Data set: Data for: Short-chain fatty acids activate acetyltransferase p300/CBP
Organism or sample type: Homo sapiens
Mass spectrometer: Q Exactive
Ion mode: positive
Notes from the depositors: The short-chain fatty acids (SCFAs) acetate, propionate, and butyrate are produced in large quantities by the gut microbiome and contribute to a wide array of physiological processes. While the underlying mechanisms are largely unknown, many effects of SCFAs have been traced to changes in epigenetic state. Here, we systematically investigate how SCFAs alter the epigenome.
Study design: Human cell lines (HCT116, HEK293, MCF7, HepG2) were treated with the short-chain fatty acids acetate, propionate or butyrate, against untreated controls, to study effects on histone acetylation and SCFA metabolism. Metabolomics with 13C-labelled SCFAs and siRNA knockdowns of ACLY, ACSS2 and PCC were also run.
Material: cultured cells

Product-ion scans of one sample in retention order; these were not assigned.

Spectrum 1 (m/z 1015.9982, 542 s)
914.8256:2.8 741.8938:2.8 508.0033:2.5 428.0358:14.2 410.0270:26.7 373.3616:2.6 348.0719:5.0 232.0846:2.4 136.0624:100.0 97.0291:3.4

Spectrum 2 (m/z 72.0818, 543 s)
72.0818:100.0 70.0661:6.2 67.9714:2.5 66.8634:3.0 63.6396:2.4 58.9889:2.5 57.0584:30.6 56.0506:5.6 55.0553:89.5 53.3754:2.5

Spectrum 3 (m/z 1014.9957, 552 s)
615.2267:3.2 508.0070:3.2 428.0369:12.5 411.0280:3.1 410.0276:28.0 348.0703:4.5 137.0665:3.1 136.0624:100.0 129.9026:3.0 97.0294:5.1

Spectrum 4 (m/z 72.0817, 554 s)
72.0818:100.0 70.0660:3.6 67.2484:2.4 66.8751:3.1 62.9894:2.4 57.0583:32.4 56.0505:6.6 55.0553:90.4 53.0395:6.5 52.0845:2.4

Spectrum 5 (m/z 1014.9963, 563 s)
660.3951:4.1 507.9984:4.3 482.6916:4.6 428.0369:18.0 410.0240:30.1 348.0681:6.6 137.0653:4.6 136.0624:100.0 112.1499:4.7 97.0285:3.8

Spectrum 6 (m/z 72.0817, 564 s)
72.0818:100.0 70.0658:6.4 66.1520:2.6 57.0583:31.1 56.0505:12.3 55.0553:94.7 53.0395:3.1

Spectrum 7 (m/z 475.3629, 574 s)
377.2625:14.0 376.2603:93.2 162.1631:2.5 100.1128:100.0 83.0863:5.0

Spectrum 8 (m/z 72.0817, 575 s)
72.0817:100.0 70.0659:10.7 68.2383:2.8 58.1792:2.4 57.0584:34.4 56.0504:6.3 55.0553:94.5 53.0395:3.5

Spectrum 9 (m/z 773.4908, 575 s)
399.2457:18.9 398.2421:100.0 184.0739:80.4 176.8757:3.7 151.8873:4.3 92.0437:12.1 88.9686:3.1 86.0972:3.5 56.9212:2.9

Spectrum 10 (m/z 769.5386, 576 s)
394.2697:2.1 378.2659:2.8 377.2633:25.0 376.2600:100.0 262.1299:2.9 261.1270:12.7 184.0741:7.3 136.0622:2.6

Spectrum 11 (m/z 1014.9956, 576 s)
546.7221:7.0 437.8035:6.3 428.0362:10.1 410.0275:21.9 348.0691:10.1 313.3771:5.9 240.2602:6.0 232.0869:7.1 179.1256:6.0 136.0624:100.0

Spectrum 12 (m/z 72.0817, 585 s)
72.0818:100.0 70.0661:6.4 69.9670:2.4 57.0584:33.3 56.0506:6.5 55.0553:98.3 53.0395:3.7 50.7715:2.4

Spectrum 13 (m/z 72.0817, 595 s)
72.0817:100.0 70.0660:5.0 69.6919:2.6 65.8590:2.6 60.5464:2.4 57.0584:39.1 56.0505:4.7 55.0553:85.9 51.8766:2.6

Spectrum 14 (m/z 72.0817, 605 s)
72.0818:100.0 70.0660:6.1 70.0486:4.0 57.0584:43.1 56.0582:3.1 56.0507:10.2 55.0553:99.4 53.0396:4.7

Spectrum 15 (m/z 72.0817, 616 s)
72.0818:100.0 70.0661:5.3 70.0491:3.6 60.1430:2.8 57.0584:35.8 56.0505:5.4 55.0553:88.7 53.0395:3.4

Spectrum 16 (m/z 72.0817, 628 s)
72.0817:100.0 70.4564:2.6 70.0660:4.3 58.2048:2.2 57.0585:26.2 56.0505:10.4 55.0553:80.6 53.0514:2.3 51.2861:3.3 50.7971:2.4

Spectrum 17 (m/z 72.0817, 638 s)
72.0818:100.0 70.0660:11.6 67.4319:2.6 57.0584:41.4 56.0506:5.5 55.0553:86.8 53.4958:2.7 53.0396:4.5

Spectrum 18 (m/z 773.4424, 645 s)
773.4366:14.2 760.6555:2.6 544.5159:2.3 432.8584:2.8 185.0760:2.6 184.0739:100.0 92.0443:3.6 86.0972:12.6

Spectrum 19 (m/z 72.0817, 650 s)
72.0818:100.0 70.0660:6.8 70.0493:3.5 63.9427:3.6 58.9010:3.3 57.0584:38.5 56.0505:5.8 55.0553:95.2 53.1637:2.9

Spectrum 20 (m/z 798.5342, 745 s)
547.6654:6.3 502.0139:7.7 212.0853:6.1 184.0740:100.0 162.9569:21.4 123.9015:5.8 109.1273:7.0 92.0431:26.8 86.0972:25.7 71.0741:5.4

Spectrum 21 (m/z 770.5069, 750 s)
732.0982:2.3 602.0881:2.3 267.8971:2.0 185.0776:2.4 184.0740:100.0 162.9564:13.7 86.0973:18.1

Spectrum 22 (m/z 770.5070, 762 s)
438.4178:2.4 223.9353:2.1 184.0741:100.0 162.9556:12.0 143.9784:2.5 92.0441:3.0 86.0974:16.9

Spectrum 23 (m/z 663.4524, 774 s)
552.3372:17.3 551.3314:13.8 497.2747:17.2 496.2706:73.1 495.2664:100.0 440.2065:33.1 439.2048:42.8 383.1402:10.8 89.0604:4.5 57.0708:8.9
